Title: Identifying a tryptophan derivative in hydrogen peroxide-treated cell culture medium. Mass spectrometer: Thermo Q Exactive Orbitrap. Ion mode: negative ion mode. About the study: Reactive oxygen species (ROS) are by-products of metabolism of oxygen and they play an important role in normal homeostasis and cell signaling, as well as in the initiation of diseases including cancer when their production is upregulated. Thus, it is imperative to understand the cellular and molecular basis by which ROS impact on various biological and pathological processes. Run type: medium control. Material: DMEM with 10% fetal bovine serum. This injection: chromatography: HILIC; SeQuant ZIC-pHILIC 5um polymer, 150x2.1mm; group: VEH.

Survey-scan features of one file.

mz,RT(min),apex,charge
213.078,0.86,1.1e5,-
226.084,0.86,1.1e5,-
251.105,0.86,1.1e5,-
167.057,0.86,1.1e5,-
257.116,0.86,1.1e5,-
95.060,0.86,1.1e5,-
267.100,0.86,1.1e5,-
207.088,0.86,1.1e5,-
269.116,0.86,1.1e5,-
197.057,0.86,1.0e5,-
179.093,0.86,1.0e5,-
192.088,0.86,1.0e5,-
231.100,0.86,1.0e5,-
266.116,0.86,1.0e5,-
282.111,0.86,9.9e4,-
152.082,0.86,9.9e4,-
158.035,0.86,9.8e4,-
187.098,0.86,9.7e4,-
214.109,0.86,9.6e4,-
141.066,0.86,9.6e4,-
173.057,0.86,9.5e4,-
126.066,0.86,9.5e4,-
240.100,0.86,9.0e4,-
126.030,0.86,9.0e4,-
253.084,0.86,8.9e4,-
215.105,0.86,8.9e4,-
238.084,0.86,8.8e4,-
176.093,0.86,8.7e4,-
174.041,0.86,8.5e4,-
219.088,0.86,8.5e4,-
195.067,0.86,8.3e4,-
226.109,0.86,8.1e4,-
218.068,0.86,8.1e4,-
220.084,0.86,8.1e4,-
93.045,0.86,7.9e4,-
246.099,0.86,7.9e4,-
185.057,0.86,7.7e4,-
206.068,0.86,7.6e4,-
176.046,0.86,7.6e4,-
185.046,0.86,7.6e4,-
170.071,0.86,7.5e4,-
199.098,0.86,7.5e4,-
222.078,0.86,7.4e4,-
270.111,0.86,7.4e4,-
249.089,0.86,7.4e4,-
181.051,0.86,7.3e4,-
234.099,0.86,7.3e4,-
212.057,0.86,7.2e4,-
253.121,0.86,7.2e4,-
254.116,0.86,6.9e4,-
160.087,0.86,6.9e4,-
245.115,0.86,6.9e4,-
241.120,0.86,6.8e4,-
203.057,0.86,6.7e4,-
141.020,0.86,6.7e4,-
129.045,0.86,6.7e4,-
203.068,0.86,6.7e4,-
195.088,0.86,6.6e4,-
278.116,0.86,6.5e4,-
165.041,0.86,6.4e4,-
268.095,0.86,6.3e4,-
119.048,0.86,6.3e4,-
153.066,0.86,6.3e4,-
217.073,0.86,6.1e4,-
143.082,0.86,6.0e4,-
244.084,0.86,6.0e4,-
250.085,0.86,5.9e4,-
294.111,0.86,5.9e4,-
208.062,0.86,5.8e4,-
259.095,0.86,5.8e4,-
93.020,0.86,5.8e4,-
244.120,0.86,5.7e4,-
227.068,0.86,5.4e4,-
230.068,0.86,5.3e4,-
83.010,0.86,5.3e4,-
256.095,0.86,5.1e4,-
228.100,0.86,5.1e4,-
236.094,0.86,5.1e4,-
205.109,0.86,5.1e4,-
235.074,0.86,5.1e4,-
125.046,0.86,5.0e4,-
153.077,0.86,5.0e4,-
280.132,0.86,4.9e4,-
206.104,0.86,4.9e4,-
271.131,0.86,4.8e4,-
135.019,0.86,4.7e4,-
221.104,0.86,4.7e4,-
280.095,0.86,4.7e4,-
273.111,0.86,4.7e4,-
296.127,0.86,4.5e4,-
276.100,0.86,4.5e4,-
239.068,0.86,4.5e4,-
217.109,0.86,4.4e4,-
232.120,0.86,4.4e4,-
203.104,0.86,4.4e4,-
248.115,0.86,4.3e4,-
256.120,0.86,4.1e4,-
244.095,0.86,4.0e4,-
156.031,0.86,4.0e4,-
245.079,0.86,3.9e4,-
209.058,0.86,3.9e4,-
292.132,0.86,3.8e4,-
258.100,0.86,3.8e4,-
103.029,0.86,3.8e4,-
112.059,0.86,3.7e4,-
279.111,0.86,3.7e4,-
224.069,0.86,3.6e4,-
222.063,0.86,3.6e4,-
268.132,0.86,3.4e4,-
267.111,0.86,3.4e4,-
271.095,0.86,3.4e4,-
178.098,0.86,3.4e4,-
219.099,0.86,3.3e4,-
242.079,0.86,3.3e4,-
247.095,0.86,3.2e4,-
170.046,0.89,1.2e5,-
139.062,0.89,1.1e5,-
109.051,0.89,9.7e4,-
123.030,0.89,9.4e4,-
168.077,0.89,7.7e4,-
181.072,0.89,7.4e4,-
144.043,0.89,5.7e4,-
146.048,0.89,5.6e4,-
167.035,0.89,5.5e4,-
162.041,0.89,4.5e4,-
96.019,0.89,4.4e4,-
242.116,0.89,3.9e4,-
132.083,0.89,3.6e4,-
118.004,0.89,3.4e4,-
205.084,0.89,3.4e4,-
325.185,0.89,2.6e4,-
98.035,0.91,1.6e5,-
107.055,0.91,1.3e5,-
67.029,0.91,1.2e5,-
79.029,0.91,9.2e4,-
83.038,0.91,4.7e4,-
85.040,0.91,3.8e4,-
150.077,0.91,3.5e4,-
145.083,0.91,2.8e4,-
91.045,0.91,2.8e4,-
104.024,0.93,1.9e5,-
80.024,0.93,1.2e5,-
85.003,0.93,2.3e4,-
154.086,0.95,2.9e4,-
320.896,1.00,2.2e4,-
135.970,1.00,2.1e4,-
184.967,1.02,3.6e4,-
116.927,1.02,3.5e4,-
107.933,1.02,2.1e4,-
105.935,1.04,5.1e4,-
131.070,1.04,2.3e4,-
91.005,1.09,2.6e4,-
143.035,1.13,9.9e4,-
175.081,1.13,2.1e4,-
156.942,1.15,3.5e4,-
96.984,1.15,2.1e4,-
232.924,1.17,2.3e4,-
293.176,1.19,1.9e4,-
250.037,1.22,2.8e4,-
211.081,1.24,2.7e4,-
166.081,1.24,2.6e4,-
224.069,1.24,2.3e4,-
231.088,1.24,2.3e4,-
248.115,1.24,2.0e4,-
276.100,1.26,2.3e4,-
107.056,1.28,9.0e4,-
107.016,1.28,8.5e4,-
207.139,1.28,2.8e4,-
280.095,1.28,2.6e4,-
118.041,1.28,2.4e4,-
165.066,1.28,2.2e4,-
239.140,1.28,2.2e4,-
120.032,1.28,2.0e4,-
263.105,1.28,2.0e4,-
198.954,1.30,5.4e4,-
232.120,1.30,2.8e4,-
98.966,1.30,2.7e4,-
141.030,1.30,2.4e4,-
189.041,1.30,2.2e4,-
155.045,1.30,2.1e4,-
308.127,1.30,1.9e4,-
294.904,1.30,1.8e4,-
106.119,1.35,1.9e4,-
256.236,1.37,3.3e4,-
220.178,1.37,2.6e4,-
132.867,1.37,2.4e4,-
107.933,1.39,2.0e4,-
105.980,1.44,2.4e4,-
235.953,1.48,3.8e4,-
265.096,1.48,2.2e4,-
188.065,1.51,2.4e4,-
186.086,1.51,2.4e4,-
256.120,1.51,2.2e4,-
94.992,1.53,4.4e4,-
184.967,1.53,3.6e4,-
358.881,1.53,2.5e4,-
68.024,1.56,2.4e4,-
161.065,1.56,2.4e4,-
145.019,1.56,2.3e4,-
163.081,1.56,2.1e4,-
